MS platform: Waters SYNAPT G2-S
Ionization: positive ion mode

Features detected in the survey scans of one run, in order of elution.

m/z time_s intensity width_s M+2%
503.278 721 2.9e2 5 -
576.318 721 2.6e2 1 -
432.244 721 2.5e2 1 -
421.228 722 3.0e2 4 -
268.173 722 2.7e2 3 -
229.045 723 3.3e2 3 -
558.303 723 2.9e2 1 -
359.155 723 2.6e2 6 -
98.974 723 2.0e2 2 -
170.125 723 2.7e2 3 -
296.087 723 2.1e2 4 -
244.636 723 2.5e2 6 -
298.100 723 2.0e2 1 -
463.236 723 4.1e2 3 -
292.134 723 3.7e2 4 -
489.250 724 2.8e2 2 -
387.186 724 2.5e2 3 -
147.008 724 3.8e2 1 -
331.209 724 3.4e2 4 -
365.199 724 2.1e2 1 -
361.173 725 2.8e2 2 -
171.110 725 2.2e2 1 -
503.272 725 3.2e2 2 -
244.639 725 3.1e2 1 -
175.622 725 2.1e2 2 -
489.250 725 3.3e2 3 -
147.008 726 4.1e2 1 -
513.297 726 3.0e2 1 -
256.095 726 2.7e2 4 -
576.323 726 2.5e2 3 -
464.238 726 2.9e2 1 -
444.243 726 2.5e2 2 -
558.308 726 2.3e2 2 -
274.171 727 3.1e2 1 -
59.060 727 2.3e2 7 -
503.283 727 3.4e2 2 -
258.109 727 2.7e2 4 -
244.637 727 3.5e2 3 -
449.245 727 4.1e2 3 -
448.255 727 3.5e2 4 -
432.198 729 3.1e2 3 -
268.173 729 2.9e2 4 -
447.262 729 3.8e2 3 -
171.110 729 2.1e2 4 -
444.239 729 2.2e2 2 -
503.274 730 4.3e2 1 -
274.676 730 2.8e2 1 -
444.247 730 2.9e2 4 -
571.302 730 2.3e2 3 -
216.064 730 2.1e2 1 -
449.253 731 2.1e2 2 -
325.152 731 2.5e2 2 -
513.301 731 2.3e2 4 -
493.273 731 2.2e2 1 -
170.126 732 3.9e2 2 -
514.282 732 2.5e2 1 -
205.159 732 2.1e2 1 -
634.298 732 2.0e2 1 -
503.267 732 3.6e2 1 -
331.713 732 2.3e2 1 -
258.111 732 3.2e2 2 -
387.185 732 2.5e2 1 -
274.174 733 3.9e2 4 -
503.275 733 3.9e2 5 -
634.307 733 3.1e2 3 -
493.266 733 2.8e2 3 -
325.147 733 2.3e2 1 -
489.253 733 2.8e2 1 -
216.064 733 2.1e2 4 -
111.090 733 4.0e2 2 -
298.102 733 2.4e2 3 -
504.275 734 2.2e2 2 -
129.100 734 2.1e2 4 -
59.060 734 2.6e2 2 -
292.136 734 2.5e2 2 -
432.243 734 3.3e2 2 -
171.110 735 2.7e2 1 -
387.185 735 2.4e2 1 -
447.261 735 3.7e2 3 -
464.242 735 2.9e2 2 -
558.310 735 2.4e2 1 -
504.282 735 2.1e2 4 -
421.227 736 3.4e2 2 -
432.203 736 2.8e2 2 -
229.045 736 2.6e2 2 -
433.224 736 3.0e2 1 -
229.047 736 2.3e2 2 -
449.242 736 3.1e2 1 -
463.233 737 3.1e2 2 -
296.085 737 2.4e2 1 -
558.314 737 2.9e2 1 -
521.186 737 2.2e2 6 -
111.091 737 2.1e2 1 -
292.136 737 3.3e2 2 -
503.266 737 3.1e2 2 -
447.265 737 2.6e2 2 -
244.642 738 2.7e2 1 -
448.263 738 2.2e2 2 -
170.125 738 3.5e2 1 -
258.110 738 3.7e2 1 -
